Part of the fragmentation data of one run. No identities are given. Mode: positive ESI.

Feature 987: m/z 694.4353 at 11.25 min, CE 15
89.0586:0.012; 163.1109:0.017; 274.1598:0.064; 311.2919:0.036; 321.2195:0.014; 355.8119:0.013; 363.1649:0.017; 364.9435:0.022; 381.0836:0.014; 411.6614:0.024; 419.2459:0.014; 423.3140:0.013; 425.0863:0.013; 442.3271:0.021; 451.2794:0.014; 456.5317:0.013; 477.7442:0.021; 534.1451:0.014; 537.9123:0.018; 540.7272:0.017; 545.0334:0.013; 546.6253:0.014; 551.3004:0.014; 559.1176:0.013; 569.4177:0.017; 586.0064:0.017; 595.6536:0.022; 598.4294:0.013; 601.4887:0.017; 616.5510:0.021; 617.2559:0.020; 623.8016:0.026; 643.9898:0.017; 664.4201:0.017; 671.6959:0.016; 694.4367:1.000

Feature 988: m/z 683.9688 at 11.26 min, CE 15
177.1119:0.190; 280.2189:0.172; 311.0816:0.239; 330.8701:0.147; 333.8025:0.178; 341.3072:0.172; 342.0262:0.190; 358.2726:0.374; 364.7106:0.209; 367.9431:0.184; 395.0368:0.147; 479.5842:0.209; 481.2811:0.196; 493.7064:0.160; 499.1299:0.196; 500.2594:0.178; 506.0412:0.270; 509.4518:0.160; 536.6484:0.135; 541.6141:0.190; 576.2799:0.221; 586.3239:0.221; 599.6803:0.135; 600.7772:0.503; 618.5063:0.221; 618.7996:0.160; 624.4832:0.147; 634.8843:0.264; 642.4330:0.515; 649.7180:0.184; 650.4026:0.560; 650.4160:0.402; 650.9129:1.000; 657.0157:0.160; 666.9075:0.209; 677.9695:0.160

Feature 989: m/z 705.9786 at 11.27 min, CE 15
67.9582:0.276; 68.9631:0.287; 71.9165:0.161; 132.1443:0.230; 133.0858:0.310; 184.0719:0.218; 317.1701:0.218; 343.1488:0.207; 369.1568:0.425; 389.4618:0.207; 454.8006:0.333; 455.0667:0.207; 498.1422:0.218; 507.7359:0.287; 526.4550:0.184; 547.6536:0.494; 559.2469:0.230; 572.7802:0.241; 595.3109:0.218; 595.4263:0.195; 607.4032:0.264; 654.1059:0.391; 657.7473:0.207; 664.4286:0.749; 664.4413:0.275; 665.4288:0.207; 668.9771:0.207; 672.4145:0.736; 672.9382:1.000; 673.0848:0.276; 675.9927:0.333; 676.1470:0.184; 701.8069:0.437

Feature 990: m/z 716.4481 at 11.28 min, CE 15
133.0862:0.275; 184.0757:0.283; 455.6660:0.358; 457.7325:0.150; 497.2737:0.200; 513.1362:0.117; 524.8943:0.183; 543.2046:0.175; 552.5551:0.125; 575.4940:0.158; 575.5093:0.508; 575.5504:0.175; 576.5113:0.500; 605.0305:0.175; 634.4959:0.183; 667.7876:0.250; 684.3951:0.267; 686.4437:0.117; 716.4384:1.000

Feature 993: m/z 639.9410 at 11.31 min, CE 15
90.9787:0.884; 109.1033:0.279; 133.0887:0.207; 166.0879:0.360; 224.1598:0.407; 233.7685:0.244; 266.7509:0.198; 266.8327:0.209; 332.6965:0.384; 340.4180:0.256; 357.2005:0.233; 364.9424:0.221; 375.1934:0.337; 377.9358:0.221; 387.4241:0.233; 388.7252:0.221; 397.8520:0.302; 428.1201:0.326; 441.3167:0.349; 450.0417:0.256; 481.4537:0.430; 495.2849:0.384; 505.4201:0.198; 527.2562:0.233; 530.2955:0.395; 543.8932:0.244; 563.5500:0.326; 568.7763:0.267; 581.3176:0.372; 588.1262:1.000; 595.7207:0.616; 598.3922:0.279; 609.2541:0.221; 613.4653:0.244; 624.4613:0.326; 635.9997:0.349

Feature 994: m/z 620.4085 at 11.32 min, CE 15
85.1021:0.016; 94.0667:0.021; 106.1393:0.046; 126.1382:0.015; 184.0721:0.093; 236.2026:0.019; 250.2538:0.039; 262.2520:0.110; 268.2615:0.037; 280.2698:0.046; 403.8745:0.067; 420.3875:0.040; 452.2194:0.015; 454.3319:0.020; 462.6996:0.017; 506.0088:0.032; 516.4214:0.033; 532.6939:0.021; 550.2919:0.022; 566.5988:0.015; 567.0291:0.020; 578.2603:0.018; 593.4901:0.022; 598.0878:0.039; 600.7231:0.019; 602.5813:0.018; 613.5157:0.018; 618.1170:0.015; 620.4113:1.000

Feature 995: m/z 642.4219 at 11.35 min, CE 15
132.0431:0.156; 149.1229:1.000; 173.0970:0.245; 195.1197:0.711; 286.2361:0.545; 303.2283:0.333; 398.0220:0.233; 419.9001:0.200; 436.3582:0.522; 459.3380:0.178; 485.7839:0.723; 489.3430:0.156; 501.4538:0.278; 545.3546:0.167; 566.1467:0.322; 566.2258:0.500; 576.2281:0.689; 577.3723:0.256

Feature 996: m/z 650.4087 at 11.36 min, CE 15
133.1012:0.759; 264.2751:0.315; 279.0101:0.296; 284.3014:0.667; 312.2408:0.852; 315.1919:0.278; 450.2031:0.759; 459.4702:0.407; 492.3911:1.000

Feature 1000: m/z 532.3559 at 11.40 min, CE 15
70.9604:0.115; 104.0575:0.089; 119.0841:0.161; 174.1088:0.187; 192.1871:0.078; 259.0757:0.073; 301.9402:0.099; 326.1958:0.109; 343.2140:0.141; 368.2451:0.135; 373.1557:0.089; 396.8487:0.109; 451.8025:0.089; 479.0707:0.083; 497.8114:0.135; 532.3545:1.000

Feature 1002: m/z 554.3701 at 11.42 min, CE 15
100.0592:0.425; 161.1010:0.550; 189.1642:0.400; 199.1334:0.650; 227.0974:0.500; 264.2685:0.450; 281.1820:0.800; 282.2696:0.350; 299.1962:0.720; 299.2068:0.782; 318.2218:0.425; 373.2400:0.550; 395.9406:0.575; 422.9426:0.425; 474.3136:0.875; 496.2834:0.950; 539.4441:1.000

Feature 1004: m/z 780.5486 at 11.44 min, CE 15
146.9830:0.097; 184.0738:0.952; 185.0779:0.119; 241.1959:0.092; 260.1346:0.070; 263.7382:0.072; 279.2426:0.075; 286.7688:0.151; 446.4584:0.075; 465.2483:0.074; 489.5873:0.068; 529.6122:0.074; 534.7567:0.074; 539.8452:0.144; 575.5088:0.165; 576.5063:0.225; 584.3436:0.072; 597.4822:0.349; 597.9900:0.092; 598.4883:0.316; 599.5087:0.216; 609.0566:0.106; 626.8646:0.146; 628.9518:0.111; 637.2236:0.072; 678.0094:0.070; 712.4045:0.160; 721.4628:0.176; 721.4788:0.395; 722.1171:0.086; 727.6099:0.074; 748.2882:0.095; 760.9739:0.077; 770.9688:0.086; 772.6729:0.070; 780.5443:1.000

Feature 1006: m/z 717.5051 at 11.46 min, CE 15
50.9577:0.073; 102.0445:0.081; 106.9326:0.112; 184.0693:0.191; 184.0758:0.265; 203.1927:0.093; 213.1149:0.073; 220.7616:0.078; 260.8728:0.127; 273.1067:0.078; 275.2208:0.204; 314.2785:0.097; 380.6778:0.170; 428.2830:0.073; 435.0963:0.146; 466.4242:0.112; 471.2672:0.068; 495.3946:0.131; 496.8043:0.151; 512.5918:0.078; 546.1898:0.097; 575.5135:0.093; 576.4937:0.112; 577.5089:0.146; 597.9909:0.117; 661.9661:0.107; 670.0621:0.093; 673.4148:0.248; 676.6535:0.102; 699.0497:0.088; 706.2920:0.141; 717.5009:1.000; 717.5148:0.464

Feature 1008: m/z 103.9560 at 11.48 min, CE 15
96.7802:1.000

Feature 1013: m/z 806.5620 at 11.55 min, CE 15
86.0968:0.180; 124.9995:0.048; 184.0746:1.000; 185.0708:0.038; 185.0786:0.128; 186.0761:0.081; 353.8484:0.024; 385.2688:0.042; 526.9859:0.040; 598.6617:0.020; 600.6567:0.030; 601.5312:0.030; 602.0772:0.029; 602.5233:0.022; 622.4899:0.026; 623.4938:0.053; 623.5085:0.089; 624.4568:0.021; 624.5089:0.037; 667.5960:0.024; 680.9461:0.023; 682.2213:0.020; 691.7919:0.020; 699.4085:0.021; 701.8925:0.032; 713.0830:0.035; 747.4947:0.028; 749.5065:0.067; 761.4690:0.023; 768.4689:0.024; 804.5768:0.033; 806.5535:0.164

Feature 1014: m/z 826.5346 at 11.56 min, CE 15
86.0968:0.099; 146.9840:0.146; 163.1967:0.042; 184.0583:0.033; 184.0722:0.207; 184.0780:0.061; 184.1112:0.036; 185.0789:0.035; 236.0336:0.033; 245.1869:0.040; 335.2646:0.047; 367.2895:0.062; 459.1955:0.036; 584.0138:0.049; 622.4824:0.038; 642.5150:0.040; 643.4699:0.749; 644.4698:0.346; 644.4879:0.068; 644.6943:0.059; 645.4717:0.124; 646.4911:0.044; 652.5867:0.035; 662.4123:0.043; 715.2480:0.037; 747.9748:0.088; 754.8510:0.045; 767.4606:0.550; 768.4490:0.057; 768.4670:0.097; 769.4668:0.084; 769.4960:0.040; 795.5796:0.037; 805.1301:0.042; 805.8026:0.057; 826.5328:1.000

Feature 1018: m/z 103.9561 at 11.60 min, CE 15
55.7869:1.000; 61.0585:0.428

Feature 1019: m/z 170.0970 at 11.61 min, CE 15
92.0495:0.676; 117.0555:0.533; 128.0630:0.487; 131.0691:0.757; 144.0830:0.480; 145.0909:0.378; 152.0634:0.648; 154.0665:1.000; 157.0796:0.838; 158.0979:0.648

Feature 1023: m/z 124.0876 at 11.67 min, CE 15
70.5400:0.205; 119.1679:0.356; 124.0865:1.000

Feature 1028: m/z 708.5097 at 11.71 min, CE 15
327.0726:0.055; 327.0814:0.085; 383.1403:0.212; 384.1430:0.061; 439.2021:0.496; 440.2075:0.133; 495.2653:1.000; 496.2667:0.351; 497.2701:0.065; 551.3266:0.482; 552.3317:0.201; 553.3367:0.025; 607.3887:0.553; 608.3813:0.045; 608.3948:0.202; 609.3917:0.050; 663.4509:0.631; 664.4562:0.293; 665.4572:0.079; 708.5106:0.100

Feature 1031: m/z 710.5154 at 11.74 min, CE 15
327.0775:0.092; 328.0777:0.052; 328.0847:0.024; 383.1368:0.121; 383.1464:0.051; 384.1372:0.088; 384.1471:0.132; 439.2024:0.228; 440.2075:0.555; 441.2064:0.118; 442.2101:0.025; 483.7658:0.020; 495.2657:0.376; 495.7980:0.030; 496.2665:0.895; 496.3891:0.020; 497.2702:0.368; 498.2740:0.025; 551.3264:0.187; 552.3306:0.550; 553.3334:0.158; 553.3514:0.022; 554.3378:0.026; 607.3903:0.086; 608.3926:0.546; 609.3974:0.217; 616.2492:0.027; 663.4593:0.060; 664.4541:1.000; 665.4591:0.259; 666.4476:0.021; 666.4678:0.027; 710.5221:0.032

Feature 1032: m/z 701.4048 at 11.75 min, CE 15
56.0017:0.009; 121.1007:0.014; 184.0723:0.049; 285.9220:0.018; 327.0782:0.013; 383.1345:0.014; 383.1429:0.034; 431.2772:0.020; 439.1763:0.017; 439.1974:0.049; 440.3390:0.012; 458.3687:0.009; 465.9932:0.021; 495.2602:0.038; 495.2729:0.053; 516.3433:0.016; 524.4436:0.018; 551.3263:0.012; 551.3362:0.026; 552.3214:0.018; 559.8070:0.009; 576.8685:0.011; 607.3859:0.023; 607.4056:0.010; 626.6173:0.015; 641.4244:0.013; 649.1239:0.019; 660.6060:0.012; 663.0124:0.009; 663.4346:0.016; 663.4521:0.032; 663.4681:0.028; 673.0773:0.012; 687.3270:0.023; 697.9871:0.014; 701.4086:1.000

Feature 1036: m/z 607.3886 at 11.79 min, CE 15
327.0786:0.675; 328.0880:0.094; 354.1090:0.025; 383.1355:0.187; 383.1439:0.252; 384.1446:0.155; 439.2000:0.593; 440.2061:0.256; 441.2059:0.052; 443.1768:0.056; 452.1819:0.025; 495.2644:1.000; 496.2646:0.190; 496.2745:0.143; 496.3438:0.020; 496.5796:0.023; 497.2733:0.063; 499.2397:0.092; 540.2618:0.024; 551.3214:0.222; 551.3362:0.172; 552.3258:0.181; 552.3473:0.041; 587.6732:0.027; 598.2314:0.021; 607.3902:0.116

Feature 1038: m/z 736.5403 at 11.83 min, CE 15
184.0693:0.491; 184.0782:0.614; 257.1883:0.356; 429.2466:0.406; 439.3723:0.830; 440.1982:0.288; 441.3848:0.508; 457.1934:0.356; 464.3768:0.254; 495.2579:0.626; 524.5187:0.457; 552.3262:0.593; 575.4988:0.373; 577.1154:0.322; 597.5001:0.390; 612.4750:0.626; 648.4967:0.474; 665.0369:0.237; 674.2604:0.491; 736.5336:1.000; 736.5508:0.406

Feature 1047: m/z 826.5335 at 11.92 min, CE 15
133.0977:0.035; 183.1148:0.038; 184.0720:0.342; 256.1015:0.035; 418.4224:0.048; 539.3377:0.036; 591.4586:0.043; 607.2751:0.036; 621.4879:0.057; 622.4902:0.044; 643.4690:0.689; 644.4686:0.232; 644.4805:0.126; 645.4517:0.038; 645.4673:0.040; 663.6903:0.106; 669.4755:0.033; 669.4991:0.040; 737.3383:0.033; 743.4268:0.034; 743.4601:0.047; 746.8802:0.037; 762.6516:0.035; 765.4201:0.042; 767.4520:0.264; 767.4725:0.250; 768.4500:0.112; 768.4640:0.153; 769.4716:0.132; 775.7256:0.044; 794.8716:0.038; 796.4113:0.035; 802.5283:0.044; 803.5380:0.039; 805.7368:0.140; 826.5337:1.000

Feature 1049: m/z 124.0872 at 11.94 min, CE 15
83.0597:0.363; 124.0863:1.000; 124.0910:0.417

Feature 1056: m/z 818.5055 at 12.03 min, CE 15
86.0979:0.172; 87.1013:0.045; 162.9571:0.131; 184.0731:0.746; 216.0221:0.041; 302.9469:0.040; 304.3647:0.057; 313.2792:0.049; 453.1714:0.040; 527.1537:0.084; 606.3978:0.061; 621.7688:0.079; 631.6461:0.040; 637.4688:0.050; 670.9375:0.040; 679.4898:0.061; 685.3632:0.070; 731.5712:0.045; 757.4277:0.049; 759.4291:0.344; 759.4562:0.165; 760.4389:0.226; 760.4612:0.042; 760.8783:0.059; 761.4292:0.154; 761.4440:0.050; 762.4670:0.056; 765.1426:0.049; 770.7601:0.054; 776.1489:0.043; 782.5565:0.041; 784.5897:0.072; 795.2112:0.065; 801.6416:0.041; 802.5187:0.063; 818.5101:1.000

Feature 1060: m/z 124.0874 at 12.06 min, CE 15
75.7814:0.601; 83.2296:1.000; 94.7691:0.613; 108.0684:0.548; 124.0841:0.613

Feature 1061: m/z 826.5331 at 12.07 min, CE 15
86.0961:0.187; 107.0860:0.056; 118.0722:0.056; 146.9833:0.063; 184.0739:1.000; 331.1013:0.214; 335.0857:0.081; 440.2148:0.065; 460.3781:0.059; 477.9545:0.072; 569.2094:0.065; 572.2500:0.088; 621.4673:0.058; 621.4835:0.151; 622.8242:0.072; 623.4926:0.063; 643.4672:0.960; 644.4611:0.265; 644.4791:0.144; 645.4692:0.195; 648.8877:0.061; 669.4934:0.061; 679.8661:0.054; 740.8161:0.072; 767.4437:0.178; 767.4587:0.676; 768.4524:0.112; 768.4681:0.268; 769.4537:0.079; 776.2825:0.054; 777.5032:0.165; 786.4886:0.081; 793.5529:0.059; 802.7020:0.072; 826.5242:0.830; 826.5386:0.903

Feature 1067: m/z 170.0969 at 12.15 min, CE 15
79.0405:0.388; 92.0511:0.388; 94.0630:0.188; 115.0565:0.306; 128.1457:0.222; 130.0678:0.247; 142.0624:0.247; 143.0708:0.306; 144.0780:0.541; 151.0544:0.247; 152.0610:0.492; 154.0672:0.729; 157.0923:0.259; 168.0810:0.376; 170.0974:1.000

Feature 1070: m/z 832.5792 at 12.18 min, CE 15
86.0965:0.053; 146.9833:0.096; 184.0697:0.250; 184.0749:0.828; 185.0758:0.078; 281.1831:0.050; 327.7820:0.038; 341.3004:0.067; 392.3206:0.049; 419.6810:0.041; 421.6776:0.062; 437.5196:0.035; 452.0040:0.069; 460.5032:0.042; 489.2325:0.048; 503.5572:0.044; 513.7224:0.044; 517.5277:0.035; 542.2817:0.038; 542.3136:0.054; 627.5355:0.052; 627.5620:0.035; 649.5075:0.297; 649.5219:0.326; 650.5128:0.102; 650.5263:0.038; 651.5151:0.073; 682.2442:0.035; 716.8835:0.036; 773.4484:0.051; 773.4989:0.187; 773.5140:0.131; 774.5107:0.159; 803.5808:0.039; 818.5005:0.051; 832.5792:1.000

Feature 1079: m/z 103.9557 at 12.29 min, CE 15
58.4135:1.000

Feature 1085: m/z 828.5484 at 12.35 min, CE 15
86.0964:0.097; 86.1009:0.027; 119.0861:0.023; 124.9989:0.020; 125.0029:0.030; 146.9813:0.021; 184.0735:0.986; 185.0753:0.065; 271.1501:0.020; 489.2313:0.021; 492.5822:0.026; 504.2566:0.020; 514.2434:0.025; 520.3923:0.024; 548.3205:0.028; 583.3909:0.025; 623.5031:0.044; 624.5095:0.033; 644.4702:0.078; 645.4595:0.029; 645.4841:0.542; 645.4969:0.114; 646.4861:0.423; 647.4491:0.023; 647.4890:0.064; 713.5082:0.030; 751.0906:0.028; 768.4521:0.030; 769.4683:0.251; 769.4980:0.031; 770.4693:0.061; 770.4821:0.112; 773.5035:0.028; 828.5493:1.000

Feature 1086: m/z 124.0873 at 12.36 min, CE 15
64.2926:0.197; 124.0852:1.000; 124.0909:0.231

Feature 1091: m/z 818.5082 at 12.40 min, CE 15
86.0979:0.211; 95.0838:0.045; 124.9997:0.065; 157.0798:0.065; 184.0750:1.000; 185.0714:0.037; 307.2402:0.036; 346.7754:0.037; 427.2589:0.056; 563.5087:0.040; 616.8607:0.034; 635.4456:0.065; 637.4776:0.045; 638.5072:0.056; 645.4706:0.073; 649.5314:0.056; 650.5094:0.053; 653.6031:0.044; 687.2426:0.037; 721.8578:0.050; 732.1030:0.033; 759.4173:0.061; 759.4362:0.201; 759.6125:0.034; 760.4078:0.045; 760.4321:0.054; 760.4517:0.157; 774.5247:0.047; 775.7368:0.095; 778.6014:0.033; 782.6288:0.081; 791.7109:0.064; 800.5370:0.042; 801.7932:0.045; 802.5416:0.045; 818.4989:0.507

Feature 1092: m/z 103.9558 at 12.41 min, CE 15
86.0496:1.000

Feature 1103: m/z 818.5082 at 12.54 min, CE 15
95.0878:0.039; 163.0168:0.038; 184.0746:0.365; 186.0792:0.031; 313.2753:0.061; 325.3064:0.036; 342.3629:0.030; 429.1806:0.040; 478.1840:0.035; 496.6851:0.044; 532.9830:0.031; 562.2538:0.035; 583.6442:0.062; 597.4803:0.044; 615.7701:0.055; 618.4661:0.048; 620.4812:0.031; 623.5050:0.035; 635.4464:0.071; 645.4766:0.034; 646.9323:0.037; 650.5283:0.040; 730.5255:0.036; 741.1017:0.062; 758.4219:0.033; 759.4234:0.139; 759.4370:0.569; 760.4177:0.117; 760.4415:0.292; 760.4633:0.095; 761.4355:0.110; 762.4458:0.072; 794.3242:0.045; 811.7017:0.037; 816.6438:0.059; 818.5020:1.000

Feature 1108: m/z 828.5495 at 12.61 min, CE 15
86.0957:0.064; 91.0530:0.034; 95.0835:0.016; 105.0753:0.015; 146.9840:0.106; 157.0973:0.022; 184.0736:0.464; 185.0799:0.030; 263.2380:0.017; 489.2232:0.027; 500.2599:0.015; 513.2542:0.019; 569.4064:0.019; 583.5305:0.026; 585.6520:0.020; 590.9476:0.019; 602.6843:0.023; 605.1052:0.018; 619.4569:0.020; 645.4839:0.661; 646.4890:0.321; 646.8658:0.015; 647.4850:0.067; 649.5193:0.021; 678.5560:0.017; 687.5291:0.016; 691.3867:0.049; 719.4734:0.021; 769.4573:0.062; 769.4733:0.253; 770.4633:0.035; 770.4821:0.204; 771.5008:0.020; 772.4971:0.021; 784.5468:0.015; 828.5477:1.000

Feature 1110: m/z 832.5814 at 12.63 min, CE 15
67.0537:0.026; 86.0964:0.087; 125.0007:0.082; 146.9815:0.040; 184.0745:1.000; 185.0776:0.058; 491.2422:0.021; 559.5623:0.024; 613.5374:0.021; 627.5291:0.023; 649.5111:0.253; 650.5169:0.060; 651.5333:0.030; 773.5099:0.116; 774.5060:0.040; 775.5088:0.022; 830.5644:0.023; 832.5803:0.506

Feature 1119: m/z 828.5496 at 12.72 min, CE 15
86.0966:0.016; 146.9814:0.026; 146.9851:0.032; 184.0746:0.087; 513.2375:0.028; 623.4999:0.080; 623.5139:0.022; 624.5038:0.034; 624.5149:0.023; 645.4831:0.764; 646.4865:0.344; 647.4852:0.090; 769.4768:0.459; 770.4767:0.203; 771.4809:0.061; 828.5480:1.000

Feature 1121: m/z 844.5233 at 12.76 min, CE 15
86.0962:0.009; 661.4571:0.068; 662.4579:0.020; 671.5031:0.011; 714.8369:0.008; 778.5313:0.022; 785.4391:0.169; 785.4549:0.356; 786.4546:0.337; 787.4536:0.103; 787.5024:0.010; 788.4542:0.009; 788.4688:0.009; 844.5219:1.000

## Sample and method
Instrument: Waters SYNAPT G2-S
